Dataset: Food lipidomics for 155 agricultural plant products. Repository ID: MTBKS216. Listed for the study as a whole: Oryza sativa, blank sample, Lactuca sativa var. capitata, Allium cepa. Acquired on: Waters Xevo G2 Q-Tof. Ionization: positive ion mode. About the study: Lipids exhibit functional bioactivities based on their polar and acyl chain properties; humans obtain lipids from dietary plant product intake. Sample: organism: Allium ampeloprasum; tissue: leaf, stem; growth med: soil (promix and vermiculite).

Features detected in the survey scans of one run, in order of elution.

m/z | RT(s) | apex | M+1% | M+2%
760.415 | 123 | 4.8e2 | - | -
871.210 | 123 | 4.7e2 | - | -
171.149 | 123 | 4.1e2 | - | -
838.554 | 123 | 3.8e2 | - | -
603.432 | 123 | 3.5e2 | - | -
842.535 | 123 | 3.5e2 | - | -
893.498 | 123 | 7.6e2 | - | -
671.275 | 123 | 3.2e2 | - | -
336.333 | 123 | 3.0e2 | - | -
489.357 | 124 | 4.9e2 | - | -
149.932 | 124 | 1.2e3 | - | -
260.210 | 124 | 4.5e2 | - | -
688.458 | 124 | 4.0e2 | - | -
611.213 | 124 | 3.0e2 | - | -
759.431 | 124 | 1.3e3 | - | -
617.420 | 124 | 6.3e2 | - | -
600.429 | 124 | 5.2e2 | - | -
190.961 | 124 | 5.0e2 | - | -
703.403 | 124 | 4.3e2 | - | -
175.149 | 124 | 2.8e2 | - | -
300.293 | 124 | 4.3e2 | - | -
799.507 | 124 | 3.5e2 | - | -
676.456 | 124 | 3.4e2 | - | -
147.931 | 125 | 1.2e3 | - | -
840.539 | 125 | 1.2e3 | - | -
522.356 | 125 | 6.8e2 | - | -
707.421 | 125 | 3.5e2 | - | -
1013.318 | 125 | 3.3e2 | - | -
285.222 | 125 | 1.3e3 | - | -
841.557 | 125 | 3.3e2 | - | -
324.294 | 125 | 3.1e2 | - | -
171.151 | 125 | 3.0e2 | - | -
893.458 | 125 | 3.0e2 | - | -
747.455 | 125 | 2.7e2 | - | -
789.515 | 125 | 9.5e2 | - | -
242.247 | 125 | 4.6e2 | - | -
582.396 | 125 | 4.1e2 | - | -
744.511 | 125 | 3.6e2 | - | -
496.337 | 125 | 6.4e2 | - | -
813.516 | 125 | 4.7e2 | - | -
633.396 | 125 | 4.5e2 | - | -
798.510 | 125 | 4.5e2 | - | -
900.551 | 125 | 2.9e2 | - | -
700.457 | 126 | 8.4e2 | - | -
836.522 | 126 | 5.8e2 | - | -
743.481 | 126 | 3.7e2 | - | -
842.558 | 126 | 3.4e2 | - | -
793.470 | 126 | 7.5e2 | - | -
742.489 | 126 | 7.1e2 | - | -
838.522 | 126 | 6.9e2 | - | -
905.479 | 126 | 3.7e2 | - | -
358.335 | 126 | 3.4e2 | - | -
718.468 | 126 | 3.1e2 | - | -
742.467 | 126 | 9.1e2 | - | -
616.404 | 126 | 3.7e2 | - | -
770.457 | 126 | 3.6e2 | - | -
799.486 | 126 | 3.5e2 | - | -
701.464 | 126 | 4.7e2 | - | -
748.433 | 126 | 4.3e2 | - | -
841.535 | 126 | 4.2e2 | - | -
770.484 | 126 | 3.1e2 | - | -
780.471 | 126 | 2.8e2 | - | -
170.131 | 127 | 6.1e2 | - | -
745.427 | 127 | 4.2e2 | - | -
673.426 | 127 | 3.1e2 | - | -
760.474 | 128 | 8.0e2 | - | -
824.548 | 128 | 7.9e2 | 21 | -
827.503 | 128 | 7.7e2 | 49 | -
179.070 | 128 | 7.2e2 | - | -
822.542 | 128 | 6.4e2 | 77 | -
789.485 | 128 | 3.4e2 | - | -
621.453 | 128 | 2.8e2 | - | -
787.498 | 128 | 1.1e3 | - | -
829.507 | 128 | 1.1e3 | - | -
772.513 | 128 | 8.0e2 | - | -
312.361 | 128 | 6.6e2 | - | -
625.451 | 128 | 5.8e2 | - | -
830.500 | 128 | 3.8e2 | - | -
393.285 | 128 | 3.8e2 | - | -
827.467 | 128 | 3.0e2 | - | -
820.526 | 129 | 7.7e2 | 55 | -
742.452 | 129 | 6.9e2 | - | -
604.337 | 129 | 5.6e2 | - | -
625.441 | 129 | 4.4e2 | - | -
773.507 | 129 | 3.5e2 | - | -
512.338 | 129 | 3.4e2 | - | -
900.520 | 129 | 3.4e2 | - | -
184.074 | 129 | 1.0e3 | - | -
710.449 | 129 | 7.1e2 | - | -
1155.960 | 129 | 4.9e2 | - | -
846.517 | 129 | 4.0e2 | - | -
803.485 | 129 | 3.4e2 | - | -
589.378 | 130 | 8.9e2 | - | -
1155.613 | 130 | 6.1e2 | 109 | -
744.473 | 130 | 5.9e2 | - | -
515.374 | 130 | 3.6e2 | - | -
731.463 | 130 | 2.7e2 | - | -
840.549 | 130 | 8.1e2 | - | -
633.410 | 130 | 4.4e2 | - | -
867.207 | 130 | 4.0e2 | - | -
